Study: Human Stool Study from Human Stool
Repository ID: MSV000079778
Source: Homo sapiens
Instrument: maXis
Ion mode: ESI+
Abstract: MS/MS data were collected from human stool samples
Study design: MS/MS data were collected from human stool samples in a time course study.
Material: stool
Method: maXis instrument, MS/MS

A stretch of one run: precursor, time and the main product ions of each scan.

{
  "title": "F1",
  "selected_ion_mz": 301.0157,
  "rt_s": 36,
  "mz": [107.0625,108.0691,159.0817,169.0647,170.0699,184.0716,185.0819,186.0900,187.0926,204.0312,219.0442,221.0588,222.0619,223.0562],
  "ab": [13,27,5,9,4,4,52,100,14,13,6,64,9,20]
}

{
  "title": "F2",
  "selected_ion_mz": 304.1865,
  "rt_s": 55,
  "mz": [107.0609,108.0694,114.0925,145.0979,159.1135,161.0815,185.0815,186.0898,187.0943,189.1310,203.1400,206.0324,222.0544,223.0559],
  "ab": [32,35,10,22,36,10,44,100,19,12,18,12,12,45]
}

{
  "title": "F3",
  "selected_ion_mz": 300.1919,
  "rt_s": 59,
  "mz": [107.0623,108.0685,136.0616,162.0527,163.0468,169.0634,184.0750,185.0818,186.0893,187.1021,204.0311,221.0584,222.0624,223.0576],
  "ab": [15,42,8,8,9,9,8,38,100,18,14,67,10,14]
}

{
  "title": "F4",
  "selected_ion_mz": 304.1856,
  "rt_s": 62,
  "mz": [98.0944,107.0630,145.0967,149.0945,159.1128,160.1159,185.0835,186.0880,187.0926,190.8672,201.1651,206.0286,221.0591,223.0547],
  "ab": [23,42,34,24,20,18,81,100,27,29,22,32,26,54]
}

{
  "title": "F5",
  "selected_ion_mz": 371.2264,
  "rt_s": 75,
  "mz": [92.0329,110.0722,141.1083,147.0778,153.1038,157.1333,161.0898,187.1074,205.9774,232.0528,259.0865,260.1947,278.1185,328.1685],
  "ab": [12,12,12,18,13,46,13,100,12,13,12,14,16,12]
}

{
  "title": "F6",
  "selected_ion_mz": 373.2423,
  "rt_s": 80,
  "mz": [93.0713,148.9949,155.1199,157.1311,167.0970,184.0914,187.1068,187.1494,213.9468,230.1220,279.1472,327.1540,341.9249,371.1565],
  "ab": [17,16,17,23,16,15,100,16,15,18,16,16,15,15]
}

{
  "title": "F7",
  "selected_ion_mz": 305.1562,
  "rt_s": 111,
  "mz": [95.0638,120.0842,129.1030,130.0677,140.9586,147.1251,184.9342,185.1126,188.0584,212.8983,242.8058,249.0149,276.1561,305.1567],
  "ab": [9,15,9,17,11,10,10,9,10,11,9,10,10,100]
}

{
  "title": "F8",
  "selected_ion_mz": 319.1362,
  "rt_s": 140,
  "mz": [112.9986,114.0923,143.1148,152.0531,159.1125,160.1171,173.1248,187.1092,191.1490,222.0527,227.0898,231.1577,261.1389,319.1359],
  "ab": [12,26,13,14,92,15,17,20,12,13,19,14,33,100]
}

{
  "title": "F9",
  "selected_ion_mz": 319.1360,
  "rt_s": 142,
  "mz": [87.0992,110.0264,114.0909,120.0833,128.1081,147.0482,159.1127,160.1140,173.1300,220.1138,248.0939,261.1309,262.1437,319.1332],
  "ab": [9,9,32,16,13,9,100,19,23,9,9,31,12,60]
}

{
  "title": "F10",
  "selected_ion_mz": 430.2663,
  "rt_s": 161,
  "mz": [143.1186,156.0783,167.0825,170.0908,171.1158,173.0944,181.0996,185.1621,187.1076,201.1178,215.1407,217.1099,220.7953,228.1344],
  "ab": [100,33,29,26,31,30,27,35,30,35,42,28,29,51]
}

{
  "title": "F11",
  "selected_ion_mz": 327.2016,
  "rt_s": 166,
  "mz": [51.0020,110.0705,120.0798,133.0866,134.0897,136.0757,148.0779,177.1118,185.1651,187.1384,215.1422,229.1497,230.1505,267.1145],
  "ab": [15,18,20,100,18,21,20,32,33,20,21,22,16,23]
}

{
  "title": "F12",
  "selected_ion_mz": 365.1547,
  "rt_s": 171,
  "mz": [102.0550,120.0811,129.0997,157.1290,223.0961,250.1296,281.1454,295.2165,305.1554,306.1609,323.2222,350.1389,363.1619,365.1567],
  "ab": [7,9,9,8,7,6,7,8,41,17,6,7,100,34]
}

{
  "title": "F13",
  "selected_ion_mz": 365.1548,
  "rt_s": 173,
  "mz": [124.0912,136.0756,157.1340,158.0990,162.0937,172.0981,173.1270,219.1474,305.1567,305.2060,306.1618,323.0537,363.1611,365.1562],
  "ab": [5,11,9,4,6,6,4,5,46,5,6,4,100,27]
}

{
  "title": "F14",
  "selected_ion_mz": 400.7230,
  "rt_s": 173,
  "mz": [120.0809,136.0752,173.0900,181.0961,187.1103,194.0759,210.0901,215.1148,219.1490,229.1563,232.1390,237.1387,312.1676,329.1962],
  "ab": [100,34,22,31,16,24,18,23,87,21,16,16,34,43]
}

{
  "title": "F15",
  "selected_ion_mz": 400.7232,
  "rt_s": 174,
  "mz": [120.0809,121.0885,129.0984,136.0752,158.0983,171.1465,173.0912,210.1003,219.1492,228.1376,232.9835,258.1213,329.1896,337.1890],
  "ab": [100,17,22,24,22,37,18,19,21,21,23,17,27,19]
}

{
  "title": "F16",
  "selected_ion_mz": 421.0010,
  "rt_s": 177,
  "mz": [120.0811,129.1056,136.0752,157.1266,202.0833,221.0193,238.9800,240.9783,246.1192,247.1083,295.1551,313.2090,419.0020,421.0034],
  "ab": [27,41,69,29,47,100,49,43,30,47,25,28,63,84]
}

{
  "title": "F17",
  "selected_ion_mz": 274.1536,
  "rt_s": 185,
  "mz": [129.1007,130.0654,144.0837,157.0792,168.0799,202.0836,202.1299,207.0428,208.0038,215.1000,215.9846,226.0851,256.1343,274.1549],
  "ab": [16,100,15,30,15,26,15,16,22,17,26,17,16,57]
}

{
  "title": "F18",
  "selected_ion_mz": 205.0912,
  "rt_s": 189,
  "mz": [100.9923,113.0372,119.0023,124.9904,126.0438,139.0518,145.0171,148.0584,161.0645,163.0282,181.0373,183.0778,189.0434,190.0494],
  "ab": [43,18,11,13,17,52,100,9,45,57,16,26,63,9]
}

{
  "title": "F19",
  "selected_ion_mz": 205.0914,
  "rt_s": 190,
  "mz": [98.9775,100.9918,124.9912,126.0441,139.0523,143.0011,145.0171,161.0638,163.0274,181.0387,183.0778,187.0291,189.0430,205.0893],
  "ab": [12,57,10,20,51,13,100,58,53,13,23,10,64,10]
}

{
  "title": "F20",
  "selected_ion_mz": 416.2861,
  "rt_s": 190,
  "mz": [120.0818,133.0869,175.0577,177.1132,193.0657,195.0602,197.0698,219.0805,229.0681,229.1583,263.1079,307.1274,371.2277,395.1853],
  "ab": [25,98,51,100,77,68,24,50,28,25,24,25,68,66]
}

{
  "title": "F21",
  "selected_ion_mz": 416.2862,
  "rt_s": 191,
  "mz": [132.1035,133.0885,143.1199,159.1143,175.0554,177.1145,183.1145,193.0668,195.0605,219.0829,229.1558,251.1088,371.2254,395.1911],
  "ab": [19,100,18,19,47,23,22,33,40,18,30,17,62,19]
}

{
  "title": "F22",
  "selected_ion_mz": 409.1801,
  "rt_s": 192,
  "mz": [129.1032,136.0750,173.1277,174.0886,213.0381,233.0704,251.0854,254.1166,259.0730,321.1198,349.1823,365.1471,407.1876,409.1828],
  "ab": [6,7,5,4,4,11,5,4,5,6,13,4,52,100]
}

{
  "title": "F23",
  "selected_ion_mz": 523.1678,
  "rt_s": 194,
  "mz": [110.0737,136.0784,207.0531,233.0705,234.0703,251.0837,259.0815,277.0944,321.1172,365.1438,409.1758,410.1784,411.1735,413.1671],
  "ab": [11,8,15,32,11,16,8,34,15,12,100,23,8,9]
}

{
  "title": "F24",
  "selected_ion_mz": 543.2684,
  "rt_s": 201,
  "mz": [110.0729,195.0878,237.1349,279.1326,280.1372,324.1281,336.2021,337.2059,393.2220,439.1566,482.2035,510.1929,522.2635,541.2822],
  "ab": [32,8,7,100,15,9,17,7,6,25,6,16,8,11]
}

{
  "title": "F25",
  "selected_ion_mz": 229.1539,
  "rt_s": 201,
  "mz": [127.0554,128.0501,141.0545,153.0589,154.0650,155.0658,156.0656,180.0656,181.0771,182.0785,199.0876,200.0890,205.0248,209.0737],
  "ab": [8,5,4,7,48,11,5,11,100,21,44,11,4,5]
}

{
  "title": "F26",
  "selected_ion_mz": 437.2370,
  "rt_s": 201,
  "mz": [113.0704,120.0812,133.0721,136.0753,166.0890,173.1011,247.0848,308.0745,317.0692,334.1519,352.1936,368.1728,435.1959,437.2355],
  "ab": [11,13,11,13,11,10,17,11,16,10,11,10,15,100]
}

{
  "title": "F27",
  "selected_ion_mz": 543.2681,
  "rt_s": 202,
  "mz": [110.0725,195.0874,265.1292,279.1340,280.1373,302.1003,306.1184,324.1305,336.2035,393.2253,439.1588,510.1959,522.2678,541.2816],
  "ab": [42,15,9,100,24,9,8,8,21,12,24,11,7,23]
}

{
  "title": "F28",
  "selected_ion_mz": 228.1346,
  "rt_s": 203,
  "mz": [127.0547,145.0196,153.0565,154.0655,155.0672,156.0637,161.0662,180.0645,181.0755,182.0795,183.0804,189.0377,199.0867,200.0914],
  "ab": [4,4,5,34,10,3,4,7,100,17,5,4,54,6]
}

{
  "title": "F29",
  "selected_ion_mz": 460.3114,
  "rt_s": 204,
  "mz": [133.0869,175.0521,177.1121,193.0691,195.0612,221.1330,229.1543,263.1094,307.1207,415.2529,416.2593,420.1525,439.2099,440.2146],
  "ab": [100,64,80,66,40,26,23,47,22,48,29,17,28,18]
}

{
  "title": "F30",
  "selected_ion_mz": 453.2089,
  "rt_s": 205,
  "mz": [110.0785,120.0815,129.1080,133.0667,136.0756,168.1136,183.0900,233.0682,235.1122,251.0792,324.9574,365.1474,384.2490,453.2094],
  "ab": [2,7,3,2,4,2,2,2,3,2,2,2,2,100]
}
